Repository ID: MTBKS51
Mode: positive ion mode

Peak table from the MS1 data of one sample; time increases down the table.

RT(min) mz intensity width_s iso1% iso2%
10.52 346.295 6.2e1 13 - -
10.52 337.233 3.8e1 7 - -
10.53 154.984 4.9e1 5 - -
10.54 139.987 4.2e1 31 - -
10.61 354.280 4.7e1 5 - -
10.62 153.953 3.5e1 8 - -
10.66 111.983 3.7e1 39 - -
10.71 151.949 4.1e1 4 - -
10.74 110.017 6.0e1 335 - -
10.76 184.983 3.7e1 11 - -
10.76 154.988 3.7e1 13 - -
10.86 151.951 4.6e1 42 - -
10.89 354.284 5.6e1 10 - -
10.89 154.990 3.7e1 7 - -
10.90 186.959 7.6e1 4 - -
10.91 186.957 8.0e1 22 - -
10.91 200.202 3.2e1 5 - -
10.95 141.959 6.6e1 42 - -
10.98 184.985 3.7e1 9 - -
11.01 182.971 4.2e1 5 - -
11.04 154.989 3.9e1 10 - -
11.08 111.984 3.3e1 13 - -
11.15 186.961 6.7e1 5 - -
11.19 182.967 5.3e1 6 - -
11.19 151.948 3.5e1 8 - -
11.25 115.964 3.3e1 33 - -
11.29 141.959 6.3e1 18 - -
11.33 139.990 4.7e1 4 - -
11.37 186.956 5.7e1 5 - -
11.43 184.984 4.9e1 22 - -
11.43 101.069 3.8e1 3 - -
11.46 182.972 4.1e1 5 - -
11.49 153.952 4.4e1 17 - -
11.53 335.273 3.7e1 14 - -
11.54 141.964 6.3e1 5 - -
11.58 186.959 6.9e1 15 - -
11.62 184.986 4.3e1 5 - -
11.64 184.982 4.6e1 5 - -
11.67 572.431 5.0e1 6 - -
11.68 154.982 4.1e1 4 - -
11.69 616.459 3.3e1 8 - -
11.74 141.959 5.0e1 24 - -
11.74 184.987 4.2e1 6 - -
11.75 366.314 3.4e1 4 - -
11.76 616.468 3.6e1 8 - -
11.77 396.323 4.7e1 6 - -
11.80 454.372 3.9e1 6 - -
11.80 379.304 3.6e1 7 - -
11.80 186.959 6.3e1 11 - -
11.83 572.435 6.5e1 7 - -
11.83 101.072 3.5e1 6 - -
11.85 115.965 3.5e1 42 - -
11.86 143.961 3.4e1 9 - -
11.86 396.329 6.1e1 6 - -
11.86 184.985 4.7e1 8 - -
11.89 186.956 5.6e1 5 - -
11.89 128.953 3.7e1 6 - -
11.90 528.406 9.1e1 23 - -
11.90 454.366 5.5e1 14 - -
11.91 485.384 4.0e1 17 - -
11.93 366.317 4.8e1 38 - -
11.94 616.459 4.1e1 13 - -
11.94 423.323 3.3e1 5 - -
11.95 379.300 4.7e1 17 - -
11.95 291.251 3.2e1 9 - -
11.97 396.324 4.7e1 3 - -
11.97 153.951 4.3e1 31 - -
11.98 186.959 6.7e1 11 - -
12.00 616.451 3.8e1 7 - -
12.01 529.411 3.4e1 7 - -
12.02 542.423 4.4e1 8 - -
12.02 423.330 3.6e1 3 - -
12.04 396.325 5.3e1 3 38 -
12.05 184.988 4.4e1 3 - -
12.05 154.985 3.9e1 4 - -
12.05 143.959 3.3e1 8 - -
12.08 182.962 5.1e1 7 - -
12.08 380.325 3.4e1 5 - -
12.09 485.376 3.4e1 12 - -
12.10 616.459 5.3e1 3 - -
12.11 410.345 6.1e1 11 - -
12.11 141.985 3.5e1 7 - -
12.13 379.300 5.4e1 6 - -
12.13 130.965 4.8e1 19 - -
12.13 441.362 4.2e1 11 - -
12.14 101.070 3.7e1 20 - -
12.14 143.962 3.6e1 2 - -
12.18 528.406 1.1e2 29 - -
12.18 141.983 3.9e1 4 - -
12.19 115.963 3.8e1 17 - -
12.19 115.966 3.7e1 6 - -
12.20 182.968 5.7e1 5 - -
12.20 151.950 5.3e1 63 - -
12.20 401.287 4.6e1 11 - -
12.20 423.325 4.1e1 11 - -
12.21 158.004 6.8e1 7 - -
12.21 101.071 3.4e1 7 - -
12.24 154.985 3.9e1 6 - -
12.24 572.432 8.6e1 30 39 -
12.24 616.459 5.9e1 8 - -
12.24 141.958 5.1e1 12 - -
12.25 498.401 5.6e1 15 - -
12.26 542.418 4.3e1 11 - -
12.27 140.997 3.5e1 12 - -
12.29 498.394 5.7e1 15 32 -
12.30 529.415 4.8e1 14 - -
12.31 423.334 4.8e1 6 - -
12.31 542.423 3.7e1 22 - -
12.31 424.347 3.3e1 9 - -
12.32 484.380 1.4e2 38 32 -
12.34 410.346 6.7e1 8 - -
12.34 396.332 6.7e1 25 - -
12.34 379.302 6.2e1 17 - -
12.34 366.319 5.1e1 13 - -
12.35 440.355 1.2e2 23 30 -
12.35 396.325 6.5e1 7 - -
12.35 186.965 5.6e1 8 - -
12.35 484.379 1.2e2 12 - -
12.35 335.275 6.7e1 46 - -
12.35 357.259 3.2e1 4 - -
12.36 454.368 7.9e1 31 - -
12.37 279.155 3.5e1 5 - -
12.38 512.414 4.1e1 10 - -
12.38 153.950 3.8e1 13 - -
12.44 141.960 5.3e1 12 - -
12.44 556.434 4.5e1 15 - -
12.45 100.508 4.9e1 82 - -
12.46 186.969 6.1e1 6 - -
12.46 380.328 3.6e1 6 - -
12.47 396.331 4.4e1 10 - -
12.48 600.452 3.5e1 5 - -
12.49 130.008 4.8e1 36 - -
12.51 600.467 3.6e1 28 - -
12.52 410.349 4.9e1 4 - -
12.52 130.966 3.3e1 13 - -
12.53 153.954 5.0e1 5 - -
12.55 186.964 5.6e1 3 - -
12.56 410.344 4.1e1 7 - -
12.57 572.437 3.8e1 5 - -
12.57 279.155 3.2e1 8 - -
12.58 158.962 7.5e1 32 - -
12.58 115.964 4.1e1 4 - -
12.59 205.084 3.7e1 10 - -
12.62 143.960 3.9e1 28 - -
12.64 468.385 3.5e1 3 - -
12.66 556.442 4.6e1 12 - -
12.66 366.317 3.2e1 14 - -
12.67 186.955 3.8e1 6 - -
12.68 484.384 7.3e1 14 - -
12.68 165.985 3.4e1 11 - -
12.70 498.393 3.9e1 7 - -
12.70 143.960 3.6e1 9 - -
12.73 141.959 4.4e1 4 - -
12.73 424.353 3.4e1 33 - -
12.75 182.957 4.9e1 6 - -
12.76 140.996 3.5e1 18 - -
12.78 279.159 3.8e1 5 - -
12.79 153.951 5.2e1 24 - -
12.79 512.410 4.8e1 5 - -
12.80 182.966 5.8e1 4 - -
12.81 335.282 3.7e1 8 - -
12.81 154.968 3.6e1 10 - -
12.81 498.404 3.4e1 6 - -
12.81 205.081 3.2e1 7 - -
12.82 572.443 3.7e1 6 - -
12.83 149.022 1.3e2 36 - -
12.83 484.377 5.4e1 5 - -
12.84 454.367 3.8e1 10 - -
12.85 143.963 5.2e1 5 - -
12.85 101.070 4.3e1 50 - -
12.86 440.353 6.0e1 15 - -
12.88 140.993 3.3e1 3 - -
12.89 556.435 4.4e1 7 - -
12.90 115.966 3.3e1 7 - -
12.91 141.958 3.6e1 15 - -
12.92 143.959 4.9e1 15 - -
12.93 468.382 4.9e1 23 27 -
12.94 151.950 6.2e1 30 - -
12.94 141.984 4.8e1 18 - -
12.95 112.517 3.7e1 27 - -
12.95 410.346 4.4e1 9 - -
12.99 512.411 4.4e1 7 - -
13.00 182.962 6.5e1 3 - -
13.00 424.360 4.1e1 5 - -
13.00 140.994 3.8e1 5 - -
13.01 182.958 6.1e1 4 - -
13.01 484.381 6.0e1 13 - -
13.04 528.403 4.5e1 8 - -
13.05 113.964 4.3e1 36 - -
13.06 140.997 4.7e1 21 - -
13.06 396.340 5.6e1 11 - -
13.08 112.518 3.5e1 9 - -
13.10 115.965 4.1e1 19 - -
13.10 104.505 3.7e1 17 - -
13.12 498.390 3.4e1 8 - -
13.13 454.372 3.8e1 8 32 -
13.14 151.953 6.1e1 4 - -
13.14 572.431 3.3e1 7 - -
13.17 614.477 4.1e1 17 - -
13.17 141.921 3.6e1 14 - -
13.17 526.426 3.5e1 4 - -
13.19 223.988 5.1e1 42 - -
13.19 141.956 3.6e1 7 - -
13.20 158.962 5.0e1 9 - -
13.21 570.450 4.2e1 11 - -
13.22 112.516 3.6e1 8 - -
13.23 410.356 5.6e1 12 - -
13.23 141.982 5.5e1 9 - -
13.23 396.342 4.2e1 5 - -
13.23 572.439 3.5e1 4 - -
13.24 484.380 6.4e1 35 - -
13.24 408.354 3.3e1 24 - -
13.25 512.405 4.9e1 13 - -
13.27 104.505 3.7e1 88 - -
13.28 482.403 3.3e1 5 - -
13.29 526.423 5.4e1 12 - -
13.29 570.454 3.6e1 3 - -
13.30 572.438 4.4e1 12 - -
13.32 112.518 3.8e1 6 - -
13.33 396.336 3.9e1 4 - -
13.34 153.952 6.4e1 44 - -
13.34 484.386 5.4e1 6 - -
13.34 112.517 3.9e1 11 - -
13.36 158.962 5.5e1 17 - -
13.37 512.406 3.4e1 3 - -
13.37 556.444 3.2e1 5 - -
13.38 468.387 3.6e1 3 - -
13.39 140.998 4.2e1 3 - -
13.39 121.959 3.3e1 66 - -
13.40 440.355 5.4e1 55 - -
13.40 614.477 5.1e1 8 - -
13.40 438.374 3.4e1 11 - -
13.41 153.949 4.6e1 5 - -
13.41 746.557 3.7e1 8 - -
13.41 422.371 3.2e1 13 - -
13.43 158.002 5.2e1 35 - -
13.43 396.339 4.6e1 15 - -
13.43 423.340 3.6e1 2 - -
13.44 115.964 5.6e1 53 - -
13.45 165.984 3.4e1 9 - -
13.45 141.983 4.7e1 9 - -
13.46 366.370 5.7e1 4 - -
13.46 143.959 5.6e1 17 - -
13.49 498.393 3.6e1 10 - -
13.50 335.273 4.1e1 35 - -
13.50 182.961 7.9e1 17 - -
13.50 572.446 3.7e1 4 - -
13.51 614.470 4.9e1 5 - -
13.52 484.382 5.5e1 4 - -
13.53 702.538 4.4e1 4 - -
13.54 790.575 3.8e1 5 - -
13.54 154.962 3.2e1 6 - -
13.55 410.357 5.8e1 17 - -
13.55 139.925 3.5e1 10 - -
13.56 366.368 6.7e1 3 - -
13.57 141.983 6.2e1 15 - -
13.57 438.376 5.1e1 6 - -
13.58 165.989 3.2e1 5 - -
13.60 556.433 3.7e1 13 - -
13.61 528.404 5.8e1 6 - -
13.61 223.987 4.6e1 6 - -
13.61 182.959 7.7e1 4 - -
13.61 186.976 4.8e1 4 - -
13.62 423.342 3.3e1 14 - -
13.64 140.995 5.6e1 33 - -
13.64 335.277 3.2e1 4 - -
13.67 424.375 6.7e1 4 - -
13.67 614.479 5.2e1 8 - -
13.67 512.409 4.5e1 13 - -
13.67 572.442 3.9e1 4 - -
13.67 329.155 3.9e1 7 - -
13.67 790.586 6.5e1 14 - -
13.67 528.412 5.0e1 6 - -
13.67 157.999 4.4e1 4 - -
13.67 747.565 3.8e1 8 - -
13.68 403.232 6.4e1 9 - -
13.68 482.399 5.0e1 8 - -
13.68 366.368 4.9e1 5 - -
13.70 143.962 5.9e1 14 - -
13.70 438.379 5.5e1 5 - -
13.71 512.401 3.9e1 6 - -
13.71 556.434 3.7e1 5 - -
13.71 791.586 3.3e1 4 - -
13.72 182.961 7.6e1 7 - -
13.72 151.951 5.8e1 19 - -
13.72 834.611 5.3e1 11 - -
13.72 149.023 3.2e1 21 - -
13.72 703.537 3.6e1 5 51 -
13.77 396.335 4.3e1 7 - -
13.77 153.950 5.2e1 12 - -
13.78 436.379 3.7e1 4 - -
13.79 790.582 6.1e1 4 - -
13.79 140.994 5.4e1 8 - -
13.79 556.432 3.6e1 6 - -
13.80 410.353 5.7e1 14 - -
13.80 165.986 3.5e1 25 - -
13.81 440.364 6.9e1 5 - -
13.81 528.405 5.9e1 9 49 -
13.81 452.398 4.8e1 8 - -
13.82 182.958 8.4e1 6 19 -
13.82 513.426 3.4e1 5 - -
13.83 468.389 4.6e1 5 - -
13.83 412.386 3.2e1 5 - -
13.84 835.605 3.2e1 10 - -
13.86 422.368 4.6e1 7 - -
13.87 143.960 6.8e1 18 - -
13.87 498.397 3.9e1 14 - -
13.88 424.375 7.2e1 31 - -
13.88 223.984 5.0e1 4 - -
13.88 834.615 4.9e1 13 - -
13.88 186.977 6.3e1 11 - -
13.88 102.128 3.7e1 38 - -
13.89 153.953 4.6e1 13 - -
13.89 396.339 3.2e1 3 - -
13.90 790.578 7.9e1 10 - -
13.91 151.948 5.8e1 3 - -
13.91 158.002 3.7e1 17 - -
13.91 380.327 3.2e1 7 - -
13.92 570.460 9.2e1 4 - -
13.93 791.588 3.8e1 21 - -
13.94 422.361 3.7e1 2 - -
13.95 747.557 4.5e1 24 - -
13.96 452.401 6.0e1 6 - -
13.97 151.951 6.2e1 40 - -
13.97 243.887 3.8e1 6 - -
13.98 149.023 3.8e1 32 - -
13.98 448.377 3.8e1 9 - -
13.99 746.556 9.3e1 32 53 -
13.99 186.981 5.7e1 9 - -
13.99 454.376 5.1e1 6 - -
13.99 408.362 5.1e1 14 - -
13.99 280.261 3.3e1 10 - -
14.00 702.530 1.1e2 25 46 20
14.00 487.364 4.2e1 5 - -
14.01 526.425 1.0e2 14 - -
14.01 482.405 8.1e1 7 - -
14.02 498.398 4.8e1 16 - -
14.03 615.480 5.4e1 19 - -
14.03 659.506 5.3e1 18 - -
14.03 834.598 4.1e1 6 50 -
14.03 421.350 3.9e1 10 - -
14.03 422.365 3.5e1 7 - -
14.04 408.357 4.8e1 7 - -
14.04 450.401 4.6e1 23 - -
14.04 243.883 4.3e1 7 - -
14.05 452.407 5.8e1 5 - -
14.05 703.532 5.7e1 9 - -
14.05 462.403 3.6e1 21 - -
14.05 165.985 3.4e1 6 - -
14.05 659.517 6.6e1 5 - -
14.06 436.386 4.8e1 17 - -
14.06 529.427 4.7e1 18 - -
14.06 451.404 3.8e1 6 - -
14.07 438.385 7.2e1 11 - -
14.07 145.955 3.5e1 9 - -
14.08 703.550 4.3e1 4 - -
14.08 483.401 3.6e1 9 - -
14.08 475.400 3.4e1 12 - -
14.10 658.505 1.4e2 55 - -
14.10 614.480 1.3e2 54 46 -
14.10 468.399 4.6e1 4 - -
14.10 571.459 5.6e1 20 - -
14.10 540.435 4.3e1 4 56 -
14.10 462.403 3.6e1 21 - -
14.11 746.561 9.0e1 19 - -
14.11 223.987 6.0e1 32 25 -
14.12 149.953 1.0e2 229 - -
14.12 556.436 3.6e1 9 - -
14.13 659.510 5.9e1 15 - -
14.13 616.478 3.5e1 11 - -
14.13 377.323 3.4e1 11 - -
14.14 186.976 6.6e1 5 - -
14.14 466.428 3.6e1 4 - -
14.15 570.454 1.5e2 64 - -
14.15 340.353 6.7e1 5 - -
14.15 496.415 5.3e1 6 - -
14.15 115.967 3.7e1 3 - -
14.15 284.906 3.3e1 10 - -
14.15 142.992 3.3e1 9 - -
14.16 702.535 1.1e2 4 - -
14.16 423.345 4.4e1 9 - -
14.16 396.333 4.4e1 22 - -
14.17 103.506 4.9e1 145 - -
14.17 584.470 4.1e1 10 - -
14.18 140.996 6.5e1 36 - -
14.18 453.414 5.0e1 15 - -
14.19 571.462 5.6e1 7 - -
14.19 421.344 5.4e1 16 - -
14.19 174.955 4.0e1 3 - -
14.19 553.436 3.4e1 12 - -
14.20 438.387 1.0e2 5 38 -
14.20 410.349 6.5e1 15 - -
14.20 243.886 5.1e1 13 - -
14.20 572.443 5.0e1 24 - -
14.20 462.402 3.9e1 4 - -
14.20 379.302 3.6e1 17 - -
14.21 356.385 5.9e1 9 - -
14.21 464.416 4.8e1 15 - -
14.21 466.419 4.6e1 3 - -
14.21 401.285 3.7e1 17 - -
